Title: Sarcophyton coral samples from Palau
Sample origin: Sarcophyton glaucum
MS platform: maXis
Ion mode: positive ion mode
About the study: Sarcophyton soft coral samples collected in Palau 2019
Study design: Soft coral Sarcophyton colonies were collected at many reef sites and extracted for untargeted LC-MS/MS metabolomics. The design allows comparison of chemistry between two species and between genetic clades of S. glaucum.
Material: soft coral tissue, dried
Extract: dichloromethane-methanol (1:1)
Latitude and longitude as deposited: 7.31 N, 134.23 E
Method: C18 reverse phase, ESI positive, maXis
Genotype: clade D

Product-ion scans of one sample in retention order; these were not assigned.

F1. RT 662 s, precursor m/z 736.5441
"mass/charge","Int."
"736.544","7"
"734.645","5"
"734.531","9"
"733.584","10"
"670.546","15"
"669.554","12"
"663.461","6"
"607.395","10"
"601.473","4"
"552.324","6"
"551.330","10"
"496.260","5"
"479.219","5"
"437.200","5"
"423.227","5"
"407.194","6"
"370.354","7"
"369.344","19"
"333.194","6"
"331.180","7"
"321.156","5"
"289.171","4"
"175.127","7"
"161.112","5"
"147.090","10"
"123.011","5"
"121.068","4"
"74.060","100"

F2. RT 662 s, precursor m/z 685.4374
"mass/charge","Int."
"685.437","100"

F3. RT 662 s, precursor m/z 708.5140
"mass/charge","Int."
"665.462","8"
"664.457","36"
"663.454","76"
"609.399","8"
"608.394","41"
"607.391","95"
"553.335","7"
"552.331","39"
"551.327","100"
"497.270","4"
"496.267","30"
"495.263","88"
"440.203","4"
"439.200","16"
"383.134","2"

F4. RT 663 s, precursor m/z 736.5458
"mass/charge","Int."
"736.550","11"
"734.590","7"
"733.600","6"
"733.536","7"
"733.341","4"
"670.548","6"
"669.549","7"
"664.454","4"
"663.461","5"
"605.456","14"
"563.451","4"
"495.271","6"
"479.193","5"
"463.217","4"
"409.208","5"
"369.343","11"
"365.254","4"
"359.205","4"
"344.224","4"
"331.174","5"
"315.178","5"
"311.130","4"
"249.132","4"
"244.200","4"
"187.126","3"
"147.091","9"
"97.032","6"
"74.060","100"

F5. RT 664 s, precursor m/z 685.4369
"mass/charge","Int."
"685.437","100"

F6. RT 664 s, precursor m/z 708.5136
"mass/charge","Int."
"665.462","8"
"664.457","33"
"663.455","72"
"609.396","9"
"608.395","37"
"607.390","87"
"553.333","8"
"552.330","35"
"551.326","100"
"497.268","5"
"496.266","31"
"495.262","85"
"440.204","4"
"439.197","17"
"383.135","2"

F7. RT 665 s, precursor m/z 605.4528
"mass/charge","Int."
"605.453","100"
"603.499","4"
"603.410","5"
"602.564","1"
"602.476","2"
"602.445","1"
"387.244","1"
"375.201","1"
"361.146","1"
"355.183","1"
"353.243","1"
"352.388","1"
"347.239","1"
"335.173","1"
"309.159","2"
"296.319","1"
"295.142","1"
"293.159","1"
"271.097","1"
"238.126","1"
"237.095","1"
"226.931","1"
"209.061","1"
"181.059","1"
"101.042","1"

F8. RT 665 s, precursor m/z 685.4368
"mass/charge","Int."
"685.436","100"
"683.593","1"

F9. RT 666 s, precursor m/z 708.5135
"mass/charge","Int."
"708.520","4"
"665.462","7"
"664.458","34"
"663.454","77"
"640.504","2"
"639.496","8"
"609.396","10"
"608.393","40"
"607.389","100"
"553.331","8"
"552.331","40"
"551.326","94"
"497.273","3"
"496.267","28"
"495.263","83"
"440.204","3"
"439.199","14"
"255.104","2"

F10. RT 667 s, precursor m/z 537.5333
"mass/charge","Int."
"537.534","3"
"300.299","4"
"299.294","20"
"284.275","3"
"283.270","19"
"282.266","100"
"281.282","16"

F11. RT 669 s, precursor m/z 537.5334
"mass/charge","Int."
"300.295","4"
"299.293","22"
"295.143","2"
"283.271","19"
"282.266","100"
"281.283","17"

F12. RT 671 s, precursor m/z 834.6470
"mass/charge","Int."
"834.647","100"
"833.561","1"

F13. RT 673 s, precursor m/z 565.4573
"mass/charge","Int."
"565.461","100"
"563.454","12"
"563.382","8"
"563.340","4"
"563.277","3"
"562.526","3"
"562.337","3"
"335.169","2"
"310.297","3"
"310.211","13"
"310.161","2"
"309.207","39"
"307.193","8"
"282.265","3"
"277.096","2"
"267.251","5"
"226.932","2"
"223.075","3"
"207.040","2"
"205.073","2"
"159.093","4"
"157.077","3"
"147.089","3"
"133.075","5"
"124.993","3"
"123.087","2"
"123.012","6"
"107.056","3"

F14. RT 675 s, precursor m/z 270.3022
"mass/charge","Int."
"270.301","100"
"254.242","2"
"230.126","2"
"227.242","2"
"226.238","17"
"187.203","4"
"186.201","45"
"184.185","3"
"159.091","2"
"145.072","3"
"131.060","3"
"119.056","3"
"109.070","2"
"105.041","2"
"102.096","3"
"81.035","2"

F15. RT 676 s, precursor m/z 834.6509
"mass/charge","Int."
"834.649","100"
"832.600","3"
"831.615","5"
"820.634","2"
"789.479","2"
"771.620","2"
"566.461","3"
"565.456","9"
"563.467","3"
"433.167","2"
"335.188","2"
"327.137","2"
"279.142","2"
"251.109","2"
"226.936","8"
"224.183","2"
"183.043","2"
"158.941","2"
"152.047","2"
"90.943","2"

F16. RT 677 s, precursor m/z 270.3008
"mass/charge","Int."
"270.301","100"
"226.235","10"
"213.145","4"
"199.129","2"
"187.206","4"
"186.201","45"
"185.115","3"
"184.186","7"
"173.107","2"
"172.100","3"
"161.108","4"
"159.091","3"
"157.072","2"
"147.090","2"
"146.077","2"
"145.076","4"
"143.063","3"
"131.058","4"
"129.042","5"
"121.073","2"
"119.054","6"
"114.097","3"
"107.051","4"
"105.038","3"
"102.096","3"
"97.070","3"
"83.051","2"

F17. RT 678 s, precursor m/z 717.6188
"mass/charge","Int."
"717.612","15"
"715.561","22"
"715.037","7"
"714.534","19"
"566.461","13"
"565.458","15"
"437.224","8"
"436.217","15"
"408.221","8"
"370.350","25"
"369.343","100"
"349.269","8"
"257.215","12"
"255.193","7"
"233.212","9"
"215.161","10"
"201.140","9"
"189.142","7"
"175.126","17"
"163.121","9"
"161.109","29"
"159.092","9"
"149.109","20"
"148.096","8"
"147.091","27"
"135.087","14"
"133.073","12"
"109.072","15"

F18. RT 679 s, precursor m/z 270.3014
"mass/charge","Int."
"270.301","100"
"268.250","2"
"255.235","2"
"254.229","2"
"230.121","3"
"227.241","3"
"226.237","17"
"226.204","2"
"204.039","2"
"187.204","3"
"187.126","3"
"186.201","31"
"184.189","3"
"174.068","2"
"149.106","2"
"147.092","2"
"133.073","2"
"105.038","2"
"102.094","4"
"100.044","3"
"93.036","2"

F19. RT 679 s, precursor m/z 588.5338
"mass/charge","Int."
"588.535","100"
"586.501","22"
"586.365","8"
"585.527","14"
"585.444","20"
"529.428","6"
"405.199","6"
"403.276","6"
"331.258","7"
"329.248","7"
"311.096","7"
"279.107","6"
"271.099","12"
"265.097","11"
"233.098","6"
"231.044","6"
"209.058","6"
"197.060","7"
"179.086","10"
"171.096","9"
"161.108","6"
"147.092","8"
"123.012","7"
"95.055","8"

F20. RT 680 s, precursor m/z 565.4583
"mass/charge","Int."
"565.457","100"
"563.442","11"
"563.371","5"
"563.312","3"
"562.522","3"
"562.401","4"
"351.169","2"
"310.296","2"
"310.209","3"
"309.210","14"
"307.189","7"
"284.280","2"
"282.268","6"
"267.253","7"
"265.259","5"
"264.252","11"
"252.253","3"
"237.096","3"
"195.081","3"
"179.084","2"
"177.064","2"
"159.092","4"
"158.938","2"
"149.108","2"
"123.014","5"
"121.073","4"
"119.056","2"
"95.052","2"

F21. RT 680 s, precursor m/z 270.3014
"mass/charge","Int."
"270.301","100"
"268.250","3"
"226.236","21"
"203.043","2"
"187.205","4"
"186.199","33"
"184.184","6"
"102.097","7"

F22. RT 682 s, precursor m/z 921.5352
"mass/charge","Int."
"921.541","14"
"919.693","15"
"918.676","3"
"918.591","4"
"906.525","2"
"905.524","5"
"904.525","8"
"903.523","11"
"646.233","5"
"645.230","17"
"644.233","21"
"643.232","41"
"642.224","9"
"640.289","3"
"639.283","4"
"629.222","3"
"628.222","8"
"627.219","40"
"626.224","42"
"625.222","100"
"621.276","3"
"607.256","2"
"593.192","6"
"584.213","3"
"583.203","3"
"553.279","2"
"552.268","4"
"551.267","7"

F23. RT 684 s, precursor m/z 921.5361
"mass/charge","Int."
"921.539","11"
"919.693","8"
"919.583","7"
"918.599","8"
"917.572","5"
"906.525","4"
"905.529","8"
"904.521","4"
"903.526","11"
"646.226","5"
"645.230","10"
"644.233","14"
"643.232","42"
"642.224","6"
"640.284","7"
"639.279","9"
"628.225","12"
"627.221","39"
"626.224","36"
"625.220","100"
"623.278","4"
"621.269","6"
"593.193","7"
"591.259","6"
"583.211","5"
"565.200","7"
"552.268","13"
"551.261","13"

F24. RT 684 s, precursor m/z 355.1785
"mass/charge","Int."
"355.177","100"
"353.181","6"
"353.143","9"
"311.334","7"
"296.075","6"
"295.134","5"
"295.093","7"
"237.093","6"
"235.116","7"
"217.023","6"
"181.062","6"
"179.080","6"
"158.941","7"

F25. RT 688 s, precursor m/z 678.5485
"mass/charge","Int."
"678.548","100"
"676.585","2"
"676.531","1"
"675.601","2"
"675.412","1"
"616.557","2"
"615.551","11"
"614.547","25"
"541.458","1"
"425.298","1"
"424.305","5"
"423.305","14"
"422.300","49"
"360.309","2"
"359.299","4"
"358.299","19"
"332.252","2"
"331.254","3"
"136.047","3"

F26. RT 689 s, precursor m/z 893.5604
"mass/charge","Int."
"893.562","29"
"616.259","9"
"615.256","17"
"583.233","2"
"541.248","4"
"540.244","36"
"539.239","100"
"538.232","3"

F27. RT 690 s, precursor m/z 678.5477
"mass/charge","Int."
"678.547","100"
"676.589","1"
"675.589","2"
"616.560","3"
"615.552","9"
"614.551","20"
"543.508","1"
"424.301","5"
"423.303","16"
"422.301","55"
"376.311","1"
"360.314","3"
"359.302","5"
"358.299","21"
"331.253","3"
"220.149","3"
"150.062","1"
"136.047","2"

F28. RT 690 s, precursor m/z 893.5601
"mass/charge","Int."
"893.560","34"
"616.261","11"
"615.255","21"
"583.231","2"
"541.243","7"
"540.243","42"
"539.240","100"

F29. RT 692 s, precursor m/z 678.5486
"mass/charge","Int."
"678.547","100"
"676.595","2"
"676.527","1"
"675.587","2"
"675.517","2"
"616.553","2"
"615.550","9"
"614.550","22"
"424.299","3"
"423.306","17"
"422.300","64"
"360.316","3"
"359.300","6"
"358.299","23"
"331.256","2"
"220.147","1"
"206.133","1"
"150.065","2"
"136.048","2"
"123.013","1"

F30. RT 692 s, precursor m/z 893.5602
"mass/charge","Int."
"893.560","27"
"616.259","8"
"615.256","20"
"614.247","4"
"583.230","3"
"541.242","6"
"540.244","33"
"539.240","100"

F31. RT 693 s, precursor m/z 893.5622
"mass/charge","Int."
"893.559","26"
"617.270","2"
"616.259","6"
"615.258","19"
"614.249","3"
"583.233","3"
"541.246","7"
"540.242","32"
"539.240","100"

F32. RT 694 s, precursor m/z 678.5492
"mass/charge","Int."
"678.549","100"
"676.507","2"
"675.590","1"
"675.498","3"
"675.431","2"
"616.556","2"
"615.557","8"
"614.549","29"
"424.304","4"
"423.307","13"
"422.299","56"
"407.280","1"
"359.309","5"
"358.300","16"
"349.190","2"
"335.181","1"
"333.269","2"
"333.192","2"
"331.250","3"
"329.147","1"
"323.133","1"
"321.154","2"
"237.132","2"
"226.931","1"
"181.060","2"
"175.124","1"
"136.046","1"
"132.960","1"

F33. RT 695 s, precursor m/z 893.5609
"mass/charge","Int."
"893.561","31"
"617.265","3"
"616.263","8"
"615.258","20"
"614.248","3"
"584.240","2"
"583.233","3"
"541.248","8"
"540.241","40"
"539.240","100"

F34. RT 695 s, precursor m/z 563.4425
"mass/charge","Int."
"563.442","100"
"561.515","9"
"561.380","4"
"561.306","4"
"560.521","20"
"560.469","2"
"560.388","3"
"391.198","2"
"325.202","2"
"310.305","3"
"310.210","2"
"309.205","8"
"308.195","3"
"307.192","8"
"305.252","2"
"285.213","3"
"251.110","2"
"226.934","3"
"173.109","2"
"161.072","7"
"159.092","2"
"149.069","3"
"123.015","2"
"121.074","2"
"119.058","2"
"107.054","2"
"105.040","2"
"91.023","2"

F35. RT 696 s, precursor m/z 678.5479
"mass/charge","Int."
"678.552","100"
"676.543","8"
"676.457","6"
"675.554","4"
"675.430","6"
"615.551","10"
"614.549","34"
"607.387","6"
"495.262","4"
"424.304","9"
"423.312","16"
"422.302","97"
"419.308","5"
"384.367","4"
"383.366","5"
"376.310","5"
"359.300","5"
"358.299","21"
"343.213","7"
"329.145","5"
"311.135","5"
"293.158","5"
"181.062","4"
"179.044","6"
"175.087","4"
"173.070","4"
"161.111","4"
"158.940","5"

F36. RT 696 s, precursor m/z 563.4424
"mass/charge","Int."
"563.442","100"
"561.509","3"
"561.390","4"
"561.129","1"
"560.517","12"
"311.141","1"
"310.302","2"
"309.210","2"
"308.199","6"
"307.193","14"
"304.249","1"
"279.218","1"
"277.127","2"
"226.933","3"
"217.138","1"
"189.144","2"
"175.090","1"
"163.088","4"
"161.075","3"
"159.091","3"
"149.070","2"
"145.075","2"
"143.059","3"
"135.091","2"
"131.057","1"
"121.073","4"
"105.039","2"
"93.038","1"

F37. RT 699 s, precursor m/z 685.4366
"mass/charge","Int."
"685.437","100"
"683.630","10"
"683.510","3"
"683.445","2"
"683.354","3"
"682.590","4"
"614.548","4"
"427.333","2"
"371.193","3"
"353.149","2"
"341.152","3"
"337.192","2"
"329.145","3"
"323.145","2"
"319.177","2"
"307.141","3"
"295.187","2"
"294.128","2"
"293.124","15"
"251.077","3"
"237.129","3"
"237.092","3"
"193.097","2"
"187.132","3"
"175.126","2"
"161.109","2"
"147.096","2"
"123.015","3"

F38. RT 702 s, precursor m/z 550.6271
"mass/charge","Int."
"550.627","100"
"548.613","1"
"548.311","1"
"547.393","1"
"534.594","2"
"491.235","1"
"381.191","1"
"363.164","1"
"323.135","1"
"319.135","1"
"309.117","1"
"300.311","1"
"299.333","2"
"298.334","3"
"296.317","2"
"293.160","1"
"277.125","1"
"275.151","1"
"265.122","2"
"265.102","1"
"251.073","2"
"237.091","2"
"235.113","1"
"231.082","1"
"223.078","1"
"193.064","1"
"137.031","1"
"123.013","2"

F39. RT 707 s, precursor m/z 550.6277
"mass/charge","Int."
"550.626","100"
"548.387","1"
"548.266","1"
"547.360","1"
"534.592","1"
"493.228","1"
"479.224","1"
"357.156","1"
"356.383","2"
"331.140","1"
"307.207","1"
"307.178","1"
"307.137","1"
"298.337","4"
"296.320","5"
"295.141","2"
"293.120","1"
"283.099","1"
"281.122","1"
"277.124","1"
"249.090","2"
"235.113","2"
"221.097","1"
"207.077","1"
"193.066","1"
"181.061","3"
"163.048","1"
"123.015","2"

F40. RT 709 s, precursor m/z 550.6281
"mass/charge","Int."
"550.628","100"
"548.309","1"
"445.359","1"
"421.217","1"
"416.233","1"
"377.143","1"
"363.170","1"
"351.174","1"
"349.155","1"
"323.135","1"
"298.337","2"
"297.322","2"
"296.318","5"
"295.137","1"
"283.103","1"
"279.142","1"
"279.105","1"
"277.126","2"
"251.108","1"
"237.096","1"
"219.085","1"
"209.056","1"
"195.076","1"
"193.064","1"
"163.050","1"
"123.015","1"

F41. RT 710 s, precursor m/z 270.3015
"mass/charge","Int."
"270.301","100"
"268.255","2"
"254.230","2"
"226.235","12"
"204.043","2"
"187.202","9"
"187.071","2"
"186.201","30"
"125.106","2"
"109.073","3"
"102.097","2"
"97.068","3"
"83.051","5"

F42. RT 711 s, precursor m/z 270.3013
"mass/charge","Int."
"270.301","100"
"268.248","5"
"231.104","2"
"230.118","3"
"228.241","2"
"227.240","2"
"226.234","23"
"204.971","2"
"204.040","2"
"187.203","4"
"186.200","32"
"184.186","2"
"102.096","4"
"97.070","3"
"84.048","2"

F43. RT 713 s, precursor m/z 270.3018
"mass/charge","Int."
"270.302","100"
"268.250","2"
"254.234","3"
"226.235","19"
"213.143","2"
"204.043","4"
"187.204","4"
"186.200","34"
"184.182","4"
"181.062","3"
"102.098","4"
"86.064","2"
"83.052","5"

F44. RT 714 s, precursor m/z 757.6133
"mass/charge","Int."
"757.613","100"
"755.599","19"
"755.484","3"
"755.425","4"
"754.621","11"
"754.510","2"
"509.280","2"
"483.257","2"
"459.319","2"
"405.297","2"
"391.205","2"
"387.243","3"
"377.249","3"
"376.247","14"
"375.243","44"
"371.248","5"
"363.163","3"
"357.190","3"
"349.190","3"
"329.146","2"
"293.154","2"
"267.105","4"
"222.149","2"
"147.087","2"
"137.033","2"
"135.087","2"
"121.071","2"
"83.049","2"

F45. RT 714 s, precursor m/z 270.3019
"mass/charge","Int."
"270.302","100"
"226.235","8"
"202.022","2"
"187.024","2"
"186.201","24"
"184.182","7"
"109.072","2"
"105.038","3"
"102.095","4"
"97.069","2"
"95.056","4"

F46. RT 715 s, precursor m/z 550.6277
"mass/charge","Int."
"550.627","100"
"548.377","1"
"548.267","1"
"547.336","1"
"493.271","1"
"485.128","1"
"435.229","1"
"435.198","1"
"349.151","1"
"321.117","1"
"298.334","3"
"296.323","2"
"293.120","1"
"279.134","1"
"279.105","4"
"277.089","1"
"267.105","1"
"265.092","1"
"235.112","1"
"221.097","1"
"191.050","1"
"181.063","3"
"179.083","1"
"177.070","2"
"137.035","1"
"123.012","2"
"121.032","1"
"101.043","1"

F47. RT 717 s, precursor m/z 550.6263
"mass/charge","Int."
"550.627","100"
"548.360","1"
"547.472","1"
"547.402","2"
"547.354","1"
"534.597","1"
"483.259","1"
"477.235","1"
"383.200","1"
"351.170","1"
"335.200","1"
"335.179","1"
"309.119","1"
"299.338","1"
"298.335","3"
"296.317","4"
"279.117","2"
"277.120","2"
"265.092","1"
"263.146","1"
"237.091","1"
"235.118","1"
"221.097","1"
"217.105","1"
"197.059","1"
"177.066","1"
"124.014","1"
"123.012","1"

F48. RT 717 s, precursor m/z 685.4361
"mass/charge","Int."
"685.439","100"
"683.654","4"
"683.611","5"
"683.540","5"
"683.388","5"
"683.361","4"
"682.594","6"
"619.523","2"
"618.516","3"
"617.516","11"
"455.216","2"
"441.192","2"
"425.278","2"
"343.223","3"
"341.146","3"
"339.169","2"
"325.153","2"
"323.138","2"
"319.176","3"
"293.122","5"
"277.129","3"
"246.091","2"
"237.095","5"
"209.060","3"
"193.064","2"
"181.061","4"
"178.075","2"
"177.065","3"

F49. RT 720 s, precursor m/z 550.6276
"mass/charge","Int."
"550.626","100"
"547.358","2"
"534.593","1"
"491.224","1"
"463.214","2"
"423.190","1"
"323.139","1"
"321.122","1"
"307.105","1"
"298.334","3"
"296.318","4"
"291.145","1"
"281.124","1"
"279.114","1"
"277.130","1"
"255.103","1"
"253.090","1"
"249.128","1"
"237.095","1"
"235.113","1"
"223.077","1"
"209.060","1"
"197.060","1"
"193.060","1"
"191.049","1"
"181.064","2"
"163.051","1"
"123.014","1"

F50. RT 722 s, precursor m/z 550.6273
"mass/charge","Int."
"550.627","100"
"547.337","1"
"547.281","1"
"546.688","1"
"490.282","1"
"489.312","1"
"489.274","1"
"481.264","1"
"438.198","1"
"356.380","1"
"351.169","1"
"349.108","1"
"343.116","1"
"323.134","1"
"319.177","1"
"299.340","1"
"298.334","2"
"296.318","5"
"295.136","1"
"291.146","2"
"278.121","1"
"251.108","1"
"249.089","1"
"209.066","1"
"192.054","1"
"151.010","1"
"139.048","1"
"123.013","1"

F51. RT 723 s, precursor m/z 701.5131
"mass/charge","Int."
"701.512","80"
"699.542","3"
"383.358","3"
"359.285","2"
"317.163","2"
"295.133","2"
"294.126","16"
"293.123","100"
"226.935","3"
"147.091","2"
